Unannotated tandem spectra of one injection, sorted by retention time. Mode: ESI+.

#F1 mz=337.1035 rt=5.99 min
161.1396 [9],
195.0633 [15],
213.0872 [7],
237.1929 [7],
252.0751 [7],
272.0723 [7],
274.9263 [9],
293.8860 [8],
307.0819 [7],
310.0734 [29],
315.0547 [8],
317.3276 [8],
325.0924 [33],
337.1044 [100]

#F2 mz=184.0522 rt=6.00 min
131.9725 [13],
141.9560 [20],
143.0274 [20],
159.9726 [12],
161.0356 [65],
162.0047 [10],
168.0915 [11],
170.0410 [100],
170.2004 [16],
173.0056 [12],
176.7911 [13],
179.0455 [74],
182.0560 [28],
184.0551 [26]

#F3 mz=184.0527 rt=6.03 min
97.9676 [16],
128.0632 [21],
131.9773 [20],
133.0390 [23],
137.0183 [16],
152.0282 [19],
155.0874 [16],
161.0395 [47],
161.2008 [16],
170.0416 [100],
179.0469 [64],
180.0169 [15],
181.0625 [19],
182.0543 [36]

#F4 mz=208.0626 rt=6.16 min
84.9585 [7],
125.9649 [6],
143.0343 [6],
158.0299 [11],
163.0312 [7],
167.0375 [22],
167.0697 [11],
176.0419 [100],
185.0457 [76],
194.0523 [48],
197.0555 [6],
199.0583 [18],
200.0463 [7],
208.0621 [37]

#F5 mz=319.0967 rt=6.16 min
205.0488 [15],
217.0478 [10],
241.0892 [8],
259.0970 [44],
260.0985 [10],
278.0670 [8],
281.0781 [60],
287.0765 [33],
296.0807 [100],
297.0859 [6],
299.0860 [23],
305.0864 [97],
306.0822 [8],
315.0543 [8]

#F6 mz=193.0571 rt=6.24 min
85.0373 [9],
116.0006 [7],
135.0431 [13],
152.0325 [36],
153.0692 [7],
155.0825 [23],
156.0666 [8],
157.0708 [8],
161.0357 [40],
170.0410 [100],
170.9519 [11],
175.0485 [8],
184.0517 [31],
193.0591 [57]

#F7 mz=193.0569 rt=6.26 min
120.0580 [10],
125.9678 [13],
128.0605 [10],
135.0462 [13],
142.0442 [11],
150.1266 [14],
152.0337 [14],
155.0851 [15],
161.0379 [100],
165.0231 [11],
169.9848 [11],
170.0406 [66],
179.0495 [13],
181.0687 [10]

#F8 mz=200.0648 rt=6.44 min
89.9609 [16],
123.9474 [16],
168.0446 [23],
176.0105 [33],
176.9763 [27],
177.0499 [100],
181.0652 [16],
185.0404 [29],
186.0507 [71],
189.0487 [23],
194.0561 [21],
194.0804 [18],
197.0591 [22],
200.0654 [86]

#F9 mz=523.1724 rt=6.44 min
265.0817 [20],
266.0950 [7],
267.0985 [3],
281.0779 [100],
282.0790 [16],
283.0907 [14],
289.0921 [6],
299.0468 [4],
299.0876 [32],
300.0941 [6],
392.1309 [9]

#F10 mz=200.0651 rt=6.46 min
155.0835 [18],
157.9991 [16],
161.0373 [20],
168.0341 [16],
172.0439 [14],
176.0127 [31],
176.9805 [17],
177.0497 [100],
185.0475 [14],
186.0536 [38],
187.0677 [14],
189.0564 [15],
191.0604 [25],
200.0667 [55]

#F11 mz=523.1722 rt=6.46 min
265.0848 [28],
266.0831 [3],
281.0778 [100],
282.0787 [9],
283.0937 [11],
287.0905 [3],
289.0885 [4],
299.0878 [25],
300.0931 [4],
322.0997 [3],
392.1261 [6],
504.6734 [3],
520.2075 [4]

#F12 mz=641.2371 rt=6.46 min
233.0799 [11],
243.1029 [7],
297.0724 [31],
298.0781 [7],
315.0838 [28],
316.0883 [4],
397.1626 [5],
399.0543 [4],
399.0898 [6],
399.1412 [100],
400.1428 [20]

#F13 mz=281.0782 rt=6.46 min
137.0271 [6],
155.0836 [6],
158.1458 [7],
167.0874 [6],
213.0472 [6],
227.0653 [9],
242.0967 [6],
243.0949 [9],
265.0603 [7],
266.0602 [6],
272.0711 [7],
273.0569 [6],
274.0661 [6],
281.0804 [100]

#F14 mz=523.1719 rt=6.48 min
181.0919 [4],
204.0686 [3],
265.0504 [4],
265.0824 [31],
266.0907 [4],
267.0888 [5],
280.1347 [3],
281.0787 [100],
282.0810 [14],
283.1018 [7],
288.0847 [4],
299.0894 [25],
306.1079 [3],
322.1089 [5]

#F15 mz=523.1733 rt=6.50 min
229.0804 [31],
235.1038 [16],
265.0871 [100],
265.1648 [14],
281.0781 [66],
282.0843 [13],
282.1531 [14],
283.0939 [28],
285.0990 [13],
299.0918 [43],
401.1232 [17],
498.4975 [12],
510.0011 [18],
521.2547 [16]

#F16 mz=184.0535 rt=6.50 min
98.9855 [22],
116.9762 [18],
130.0708 [17],
132.0321 [22],
139.0528 [19],
143.9958 [27],
155.0783 [19],
159.9684 [26],
161.0346 [100],
169.2099 [19],
170.0402 [60],
179.0468 [51],
181.9993 [19],
184.0532 [44]

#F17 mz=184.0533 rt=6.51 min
126.9654 [15],
141.9624 [27],
152.0246 [28],
159.0512 [18],
159.9693 [29],
161.0336 [67],
165.0176 [18],
169.0516 [19],
170.0418 [100],
170.1151 [18],
179.0010 [15],
179.0446 [16],
182.0546 [14],
184.0532 [14]

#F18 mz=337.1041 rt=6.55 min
146.9938 [5],
169.1248 [5],
177.0200 [5],
228.0469 [5],
269.0997 [5],
276.1175 [5],
296.2445 [7],
307.0859 [5],
313.0253 [6],
316.0898 [12],
319.9545 [6],
327.0970 [5],
335.2238 [6],
337.1021 [100]

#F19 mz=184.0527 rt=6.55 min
97.9719 [25],
115.0292 [11],
125.8838 [13],
138.0294 [15],
150.0273 [11],
152.0128 [11],
159.9697 [45],
161.0372 [100],
163.0088 [14],
164.0953 [14],
167.0027 [19],
170.0413 [89],
179.0477 [63],
184.0556 [22]

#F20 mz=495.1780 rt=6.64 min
184.0723 [7],
246.1178 [6],
247.1259 [7],
251.0688 [68],
252.0743 [9],
267.0983 [100],
268.1033 [14],
269.0782 [17],
283.0935 [6],
285.1086 [23],
286.1092 [7],
291.1107 [8],
308.1243 [5],
387.1321 [5]

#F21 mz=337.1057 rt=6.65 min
90.9760 [4],
170.1273 [6],
185.0238 [4],
213.0501 [4],
245.1306 [10],
275.1476 [4],
287.7988 [5],
291.1489 [4],
294.1320 [3],
313.7764 [5],
315.1194 [5],
333.0856 [5],
335.2169 [4],
337.1028 [100]

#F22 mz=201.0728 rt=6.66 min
115.0482 [4],
146.1305 [5],
147.0482 [5],
148.0428 [6],
149.0266 [5],
169.0537 [8],
171.0852 [5],
178.0569 [100],
187.0634 [43],
189.0452 [6],
190.0720 [7],
192.0704 [27],
199.0697 [9],
201.0712 [32]

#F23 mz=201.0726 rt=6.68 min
140.0322 [4],
148.0422 [5],
150.0253 [5],
156.9740 [5],
157.0633 [7],
169.0472 [7],
178.0572 [100],
178.1889 [7],
185.0913 [7],
187.0621 [62],
188.0597 [6],
189.1596 [4],
192.9953 [5],
201.0753 [30]

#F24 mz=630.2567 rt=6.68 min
229.0859 [4],
245.1139 [5],
282.1024 [22],
291.1058 [54],
395.1527 [81],
395.6548 [48],
396.1550 [16],
396.6557 [4],
404.1564 [27],
404.6578 [11],
406.6617 [4],
508.2019 [100],
508.7041 [60],
509.2055 [27]

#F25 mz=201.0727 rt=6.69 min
114.9711 [12],
138.0355 [16],
141.0680 [12],
164.0065 [12],
169.0534 [13],
176.9809 [15],
177.0409 [19],
178.0557 [100],
187.0632 [45],
188.0617 [13],
189.0533 [12],
189.8353 [13],
194.9924 [21],
195.0490 [20]

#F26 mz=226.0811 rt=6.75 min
174.9828 [31],
175.0375 [100],
178.9836 [34],
187.0341 [57],
190.1514 [34],
201.0549 [48],
203.0642 [40],
204.9652 [37],
211.0751 [34],
212.0699 [97],
213.0569 [66],
214.0565 [84],
215.0720 [70],
224.0725 [63]

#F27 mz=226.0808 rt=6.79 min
131.0484 [29],
159.0452 [48],
173.0612 [20],
175.0399 [58],
185.0412 [19],
187.0367 [21],
201.0921 [18],
203.0642 [100],
212.0684 [67],
213.0486 [26],
214.0588 [43],
221.0772 [47],
224.0753 [26],
226.0795 [19]

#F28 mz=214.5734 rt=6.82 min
125.9959 [12],
140.0571 [12],
142.0429 [13],
143.0284 [14],
150.0420 [11],
157.0989 [10],
167.0410 [11],
170.0415 [36],
193.0592 [41],
194.0613 [14],
195.1111 [13],
203.0642 [44],
212.0709 [100],
213.0720 [14]

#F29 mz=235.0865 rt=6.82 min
120.0156 [12],
178.0718 [12],
179.0395 [12],
184.0874 [14],
189.0473 [12],
194.0547 [15],
203.0650 [100],
210.0559 [19],
211.9160 [15],
212.0477 [23],
212.0728 [77],
221.0750 [21],
226.0769 [11],
227.0683 [15]

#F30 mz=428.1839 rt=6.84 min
175.0396 [10],
198.0958 [10],
200.1072 [100],
210.0909 [9],
213.0314 [8],
229.0863 [14],
266.1534 [18],
267.1633 [8],
278.0813 [9],
317.1106 [9],
341.8972 [8],
369.8407 [8],
398.0919 [9],
428.1868 [47]

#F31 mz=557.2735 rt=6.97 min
95.0101 [15],
161.0607 [27],
244.0594 [21],
245.0625 [16],
272.0549 [60],
274.0740 [29],
377.1331 [14],
393.2096 [16],
395.1852 [29],
419.1879 [13],
437.1922 [17],
455.2025 [21],
555.2194 [15],
557.2681 [100]

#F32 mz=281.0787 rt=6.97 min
120.9761 [10],
139.1470 [11],
217.0206 [13],
217.1043 [12],
222.9268 [10],
248.9630 [12],
251.1815 [13],
259.0863 [11],
262.1148 [11],
267.0522 [13],
269.0017 [11],
274.0702 [14],
279.1644 [15],
281.0804 [100]

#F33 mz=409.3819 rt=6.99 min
81.0683 [16],
95.0872 [35],
109.0964 [21],
123.1177 [32],
135.1164 [22],
149.1413 [17],
163.1497 [17],
166.0517 [19],
175.1477 [15],
203.1735 [33],
271.2466 [28],
406.9084 [17],
407.2807 [18],
409.3858 [100]

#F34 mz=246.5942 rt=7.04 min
131.0477 [18],
172.0527 [17],
175.0319 [22],
189.0527 [100],
197.0340 [15],
203.0675 [40],
206.0370 [28],
213.0606 [28],
224.0086 [15],
229.0846 [15],
231.9257 [15],
234.0675 [30],
241.0552 [36],
242.0545 [17]

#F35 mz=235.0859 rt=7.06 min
155.0831 [7],
161.0362 [22],
175.0332 [94],
175.1455 [7],
184.0392 [100],
193.0407 [10],
194.0593 [22],
203.0630 [94],
207.0537 [14],
212.0696 [44],
215.0784 [8],
221.0744 [10],
226.0799 [21],
235.0854 [82]

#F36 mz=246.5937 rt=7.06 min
128.9512 [13],
131.0449 [16],
155.0892 [12],
166.0296 [13],
174.0137 [23],
189.0531 [100],
193.0418 [23],
202.0409 [13],
203.0637 [15],
214.0486 [23],
226.0793 [14],
229.0889 [18],
234.0620 [42],
241.0491 [13]

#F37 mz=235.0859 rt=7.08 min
157.0270 [9],
161.0372 [13],
166.0315 [10],
170.0379 [21],
175.0339 [100],
184.0405 [33],
193.0430 [25],
194.0648 [17],
203.0633 [88],
212.0707 [27],
215.0752 [9],
221.0775 [26],
226.0632 [10],
235.0869 [65]

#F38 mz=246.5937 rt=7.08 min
131.0486 [30],
146.9631 [21],
174.0111 [35],
178.0566 [24],
186.0195 [22],
189.0549 [100],
193.0368 [34],
197.0370 [28],
208.2620 [20],
215.0852 [25],
221.0690 [33],
234.0658 [54],
235.0833 [30],
241.0506 [29]

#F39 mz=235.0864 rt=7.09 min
133.0215 [16],
152.0317 [15],
166.0254 [13],
170.0437 [19],
175.0327 [41],
184.0400 [16],
193.0419 [12],
203.0328 [17],
203.0680 [38],
212.0696 [20],
217.0849 [12],
226.0798 [23],
226.2356 [15],
235.0862 [100]

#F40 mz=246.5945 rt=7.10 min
124.0080 [15],
131.0497 [21],
162.0626 [16],
174.0159 [19],
174.9812 [14],
177.0382 [22],
186.0284 [15],
189.0555 [100],
190.0548 [37],
213.0565 [12],
214.0548 [34],
215.0726 [30],
235.0881 [14],
245.0795 [50]

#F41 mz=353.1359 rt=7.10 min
134.0595 [100],
152.0706 [12],
161.0974 [6],
187.0812 [6],
205.0886 [12],
218.1146 [26],
249.1067 [6],
280.0720 [14],
299.1016 [6],
308.0960 [8],
317.1056 [7],
331.0488 [6],
338.1410 [6],
349.0585 [8]

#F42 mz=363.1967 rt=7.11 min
85.0638 [10],
121.0148 [9],
143.0154 [86],
144.0101 [10],
194.9989 [8],
210.0331 [9],
223.1481 [11],
243.1740 [100],
261.1757 [12],
262.1848 [11],
280.7319 [13],
300.1099 [13],
329.0493 [11],
329.1474 [11]

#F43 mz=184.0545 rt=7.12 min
117.9849 [14],
127.0189 [10],
131.9826 [14],
133.0329 [15],
143.0231 [19],
143.9975 [27],
152.0311 [21],
159.9698 [32],
161.0369 [100],
164.0420 [11],
170.0421 [62],
179.0458 [42],
182.0470 [13],
184.0522 [18]

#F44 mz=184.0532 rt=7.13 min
97.9716 [14],
101.9489 [29],
143.9958 [19],
152.0310 [19],
155.0828 [14],
158.9979 [15],
160.0489 [19],
161.0379 [36],
164.0555 [19],
170.0444 [81],
173.9734 [15],
177.9836 [25],
179.0476 [100],
181.0127 [28]

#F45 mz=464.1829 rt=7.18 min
157.0820 [5],
162.0504 [4],
176.0684 [5],
222.0891 [20],
227.9530 [5],
229.0791 [7],
265.0831 [74],
266.0839 [26],
324.0244 [5],
345.8492 [6],
408.1253 [7],
433.1380 [5],
451.5023 [5],
464.1813 [100]

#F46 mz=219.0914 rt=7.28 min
115.0563 [10],
116.0306 [16],
119.0854 [11],
134.0596 [100],
168.0468 [24],
172.9792 [10],
177.0470 [10],
188.0902 [15],
196.0593 [11],
198.0108 [14],
199.0742 [23],
205.0810 [15],
206.9749 [11],
214.0897 [10]

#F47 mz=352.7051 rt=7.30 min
95.0846 [36],
139.0072 [22],
177.0436 [31],
178.0469 [17],
250.9931 [16],
267.1832 [25],
272.1511 [34],
297.1049 [17],
305.6675 [19],
314.1809 [100],
314.6983 [23],
323.1909 [39],
323.6871 [25],
349.0616 [48]

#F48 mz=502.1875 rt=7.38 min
215.0608 [5],
242.2858 [3],
244.0572 [3],
258.0760 [51],
259.0829 [8],
284.0937 [4],
286.0154 [3],
286.0703 [60],
287.0771 [14],
363.2827 [5],
381.2788 [9],
484.1709 [4],
485.1830 [3],
502.1870 [100]

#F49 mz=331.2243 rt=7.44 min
81.0286 [59],
107.0852 [11],
111.0404 [42],
133.0968 [7],
145.0161 [6],
147.1183 [7],
149.0605 [6],
163.1447 [8],
169.0807 [11],
181.0387 [7],
203.1774 [11],
243.1735 [100],
261.1836 [7],
331.2271 [65]

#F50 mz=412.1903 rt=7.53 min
161.1325 [10],
169.0880 [7],
184.1117 [63],
185.1167 [7],
204.1373 [12],
213.0555 [5],
214.0609 [5],
229.0848 [100],
230.0919 [13],
388.8943 [5]

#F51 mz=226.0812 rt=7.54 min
131.0519 [43],
159.0430 [26],
160.9024 [18],
175.0413 [100],
182.1090 [20],
183.0762 [19],
184.9679 [27],
187.0411 [19],
194.0648 [19],
202.9639 [23],
203.0683 [30],
211.0727 [23],
213.0575 [32],
214.0604 [56]

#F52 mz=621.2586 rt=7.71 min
283.1618 [7],
284.0547 [7],
310.1081 [24],
313.1371 [12],
323.0717 [7],
324.0837 [9],
324.1287 [19],
338.1010 [61],
339.1020 [12],
340.1210 [22],
366.8746 [9],
452.3573 [6],
603.2535 [12],
621.2606 [100]

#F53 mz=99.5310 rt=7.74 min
96.0084 [100],
97.0157 [88]

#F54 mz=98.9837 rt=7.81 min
98.5120 [12],
98.9830 [100]

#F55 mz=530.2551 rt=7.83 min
159.0437 [13],
187.0383 [7],
189.0539 [100],
190.0569 [7],
203.0698 [24],
245.0794 [14],
283.1341 [14],
296.1314 [7],
377.1020 [9],
418.1356 [7],
485.1933 [72],
486.1999 [16],
487.1770 [9],
528.1671 [19]

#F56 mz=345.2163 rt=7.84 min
107.0832 [12],
120.9659 [12],
163.0777 [13],
199.1074 [12],
210.9940 [15],
221.1649 [12],
233.0890 [47],
243.1794 [13],
264.1642 [13],
285.0587 [14],
297.9051 [11],
298.1049 [13],
343.2215 [14],
345.2203 [100]

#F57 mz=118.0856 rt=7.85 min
98.9841 [5],
115.5263 [10],
118.0840 [100]

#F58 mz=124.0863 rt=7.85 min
84.9575 [19],
96.0805 [12],
104.0326 [11],
120.9877 [13],
124.0850 [100]

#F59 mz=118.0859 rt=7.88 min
113.9629 [6],
118.0857 [100]

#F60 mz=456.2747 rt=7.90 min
115.0747 [61],
121.0223 [7],
169.0845 [6],
180.0684 [5],
214.1276 [7],
229.0851 [7],
233.0818 [5],
235.0944 [5],
294.1351 [14],
406.0257 [5],
429.8536 [6],
454.1880 [5],
454.2547 [20],
456.2713 [100]

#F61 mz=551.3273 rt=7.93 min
169.0965 [7],
182.0974 [8],
194.0991 [8],
198.1273 [6],
200.1086 [11],
212.1073 [7],
250.1583 [14],
262.1576 [9],
266.1524 [17],
268.1693 [100],
269.1696 [14],
463.2686 [7],
533.3110 [22],
551.3209 [26]

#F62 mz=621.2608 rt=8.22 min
248.0961 [12],
252.1363 [12],
282.1519 [8],
310.0721 [10],
310.1054 [10],
323.0750 [7],
324.0892 [7],
338.1021 [41],
339.1063 [10],
340.1169 [38],
341.1218 [12],
405.1195 [9],
420.1450 [19],
621.2575 [100]

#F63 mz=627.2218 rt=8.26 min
196.1105 [11],
232.0997 [8],
247.0825 [8],
248.0973 [46],
249.0975 [10],
266.1499 [8],
284.1650 [6],
289.0781 [7],
289.1204 [100],
290.1264 [31],
310.1087 [9],
338.1019 [12],
339.1054 [8],
624.2779 [16]

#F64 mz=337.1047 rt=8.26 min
132.0550 [12],
200.1106 [13],
213.0682 [18],
229.0906 [13],
234.1542 [33],
259.2147 [15],
293.7242 [16],
310.9123 [13],
314.8551 [13],
315.0760 [15],
315.1093 [16],
315.1868 [13],
331.0103 [15],
337.1055 [100]

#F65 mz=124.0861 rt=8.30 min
102.9747 [6],
124.0864 [100]

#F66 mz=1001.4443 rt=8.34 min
345.2408 [4],
349.1408 [100],
350.1452 [20],
367.1507 [35],
368.1524 [5],
390.1741 [3],
671.3934 [4],
675.2929 [36],
676.2966 [18],
677.2991 [5]

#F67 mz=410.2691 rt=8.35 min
86.0232 [2],
121.0279 [14],
122.0319 [1],
161.1339 [2],
163.0591 [1],
164.0689 [9],
180.0653 [45],
181.0686 [7],
248.1285 [6],
308.0815 [2],
342.2031 [3],
349.1421 [2],
364.1449 [3],
410.2693 [100]

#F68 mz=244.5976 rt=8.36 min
131.0474 [11],
140.0316 [10],
173.0400 [18],
177.0431 [11],
182.0441 [79],
185.0582 [10],
189.0535 [50],
190.0548 [15],
191.0473 [52],
210.0727 [100],
213.0812 [11],
219.0784 [14],
222.0804 [16],
242.0953 [45]

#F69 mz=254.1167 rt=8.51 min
96.0563 [19],
97.0982 [13],
105.0334 [100],
106.0382 [20],
143.0722 [10],
182.0468 [10],
183.1054 [10],
213.8961 [12],
231.0876 [11],
241.1230 [11],
248.8904 [11],
249.9367 [13],
251.9241 [13],
254.1205 [90]

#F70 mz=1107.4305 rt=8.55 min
258.0764 [5],
286.0735 [8],
310.1064 [6],
338.1019 [14],
339.1041 [6],
553.2383 [17],
554.1072 [4],
554.2178 [100],
555.2218 [35],
556.2305 [7]

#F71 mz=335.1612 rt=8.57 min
165.1248 [12],
185.0589 [14],
228.0148 [16],
250.9398 [17],
252.1391 [13],
264.1618 [14],
269.0867 [15],
272.7793 [13],
277.1456 [15],
289.3584 [15],
306.9066 [13],
315.0620 [17],
315.1095 [21],
335.1644 [100]

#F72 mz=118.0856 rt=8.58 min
76.9296 [6],
118.0859 [100]

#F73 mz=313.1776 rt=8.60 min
149.0570 [9],
189.0523 [12],
215.0284 [7],
257.0883 [7],
257.1168 [28],
278.9062 [10],
281.0356 [7],
288.0909 [8],
288.7086 [8],
293.1505 [6],
297.1965 [30],
300.0889 [6],
311.1304 [10],
313.1737 [100]

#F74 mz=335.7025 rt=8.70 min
95.0897 [47],
122.1057 [89],
135.1098 [68],
147.1181 [47],
178.0460 [100],
195.0505 [82],
253.0738 [51],
253.0997 [49],
282.0740 [51],
283.0635 [77],
286.0803 [51],
305.1939 [54],
315.1530 [53],
316.1942 [53]

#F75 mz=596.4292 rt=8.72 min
181.0883 [26],
196.1113 [35],
197.1124 [5],
224.1075 [6],
266.1538 [23],
267.1551 [9],
284.1696 [8],
313.1414 [20],
314.1449 [6],
493.3322 [13],
494.3289 [7],
537.3941 [23],
538.4025 [9],
596.4265 [100]

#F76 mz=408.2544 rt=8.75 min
86.0221 [12],
121.0258 [15],
147.0657 [13],
152.0723 [9],
177.0488 [8],
180.0632 [10],
187.0755 [10],
188.0804 [10],
246.1113 [75],
247.1223 [12],
354.6986 [8],
378.2018 [12],
380.7178 [9],
408.2556 [100]

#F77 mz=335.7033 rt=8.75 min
158.1100 [42],
163.1195 [40],
174.1216 [58],
210.1371 [43],
229.0877 [43],
239.0760 [40],
247.0435 [43],
262.1677 [46],
294.1392 [69],
294.1806 [83],
313.1418 [42],
314.1880 [100],
319.2346 [74],
322.1602 [50]

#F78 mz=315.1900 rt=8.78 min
149.0592 [43],
177.0433 [21],
195.0577 [41],
215.0712 [25],
257.0813 [100],
258.0830 [27],
264.1561 [28],
271.1020 [17],
294.1742 [81],
305.1814 [24],
306.1907 [17],
306.6879 [23],
313.1467 [53],
315.1899 [18]

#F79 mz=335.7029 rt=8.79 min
105.0697 [80],
123.1117 [80],
148.1168 [71],
161.1334 [86],
174.9874 [86],
177.0434 [74],
198.0955 [100],
201.1112 [74],
202.0712 [74],
205.0369 [74],
280.1258 [74],
289.9069 [77],
308.9118 [91],
314.6895 [74]

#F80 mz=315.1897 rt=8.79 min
147.1148 [15],
149.0600 [31],
161.1298 [17],
195.0489 [23],
215.0328 [16],
215.0641 [25],
242.0630 [15],
257.0808 [37],
258.0877 [47],
264.1538 [19],
291.2433 [20],
295.3272 [16],
306.1877 [17],
313.1463 [100]

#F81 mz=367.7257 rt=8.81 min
147.1185 [25],
159.0331 [50],
177.0423 [53],
195.0508 [39],
237.1333 [32],
264.1570 [63],
273.1589 [43],
285.1646 [22],
306.1852 [100],
306.6864 [34],
315.1883 [60],
315.7015 [43],
324.1978 [21],
351.2684 [35]

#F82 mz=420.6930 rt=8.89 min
310.0597 [5],
325.1549 [5],
338.2185 [5],
339.1606 [5],
363.1931 [6],
381.2154 [9],
394.1720 [11],
400.6883 [9],
409.1826 [100],
409.6845 [32],
410.1918 [15],
418.1911 [16],
418.6915 [21],
419.1772 [14]

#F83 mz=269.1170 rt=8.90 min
117.0657 [21],
125.0048 [21],
201.0536 [27],
209.0616 [25],
210.0780 [39],
219.0849 [43],
228.0926 [100],
234.0194 [29],
237.0993 [60],
246.1032 [21],
249.1042 [68],
254.9392 [22],
260.1096 [29],
260.7591 [24]

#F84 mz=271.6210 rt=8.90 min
200.0692 [17],
205.0918 [19],
207.0673 [30],
210.2524 [21],
219.0849 [38],
224.0765 [17],
228.0894 [100],
237.0966 [95],
249.1055 [67],
252.0566 [22],
258.0997 [29],
260.1125 [71],
261.1189 [17],
262.1048 [24]

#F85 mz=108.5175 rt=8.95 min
87.0044 [100],
96.0057 [76],
97.0289 [89]

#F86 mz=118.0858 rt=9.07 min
94.9427 [8],
118.0860 [100]

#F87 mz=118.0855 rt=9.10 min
116.9724 [5],
117.9580 [16],
117.9770 [8],
118.0855 [100]

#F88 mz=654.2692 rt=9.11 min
181.0840 [4],
214.1225 [8],
280.0568 [6],
292.0889 [4],
302.1661 [4],
310.1064 [37],
311.1156 [8],
338.1021 [43],
339.1060 [18],
553.1927 [7],
570.2158 [16],
571.2097 [11],
613.7179 [6],
654.2698 [100]

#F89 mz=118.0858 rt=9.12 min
114.9609 [9],
118.0848 [100]

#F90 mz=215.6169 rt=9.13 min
106.0277 [13],
122.0606 [14],
133.0989 [12],
137.0534 [14],
151.9410 [14],
152.0270 [12],
157.0191 [15],
170.0397 [25],
171.0849 [27],
193.0583 [100],
194.0839 [13],
194.1147 [13],
204.1066 [27],
212.0757 [15]

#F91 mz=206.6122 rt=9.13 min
79.0535 [10],
97.9916 [5],
110.9771 [7],
128.9837 [6],
143.9961 [10],
146.9928 [5],
162.0063 [7],
181.1050 [9],
183.1031 [7],
188.0923 [5],
192.1076 [5],
195.1032 [36],
204.1085 [100],
204.2442 [6]

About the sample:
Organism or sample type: Citrus sinensis
Mass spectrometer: maXis 4G
Study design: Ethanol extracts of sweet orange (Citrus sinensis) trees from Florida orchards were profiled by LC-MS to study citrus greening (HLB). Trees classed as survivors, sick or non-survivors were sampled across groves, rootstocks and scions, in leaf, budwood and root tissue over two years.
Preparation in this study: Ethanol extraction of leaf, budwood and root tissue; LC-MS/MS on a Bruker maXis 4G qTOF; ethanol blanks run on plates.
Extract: ethanol
Setting: orchard grove
Material: Roots
Genotype: rootstock Swingle
Disease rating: 3
Health: Sick
Strain: Hamlin scion
Data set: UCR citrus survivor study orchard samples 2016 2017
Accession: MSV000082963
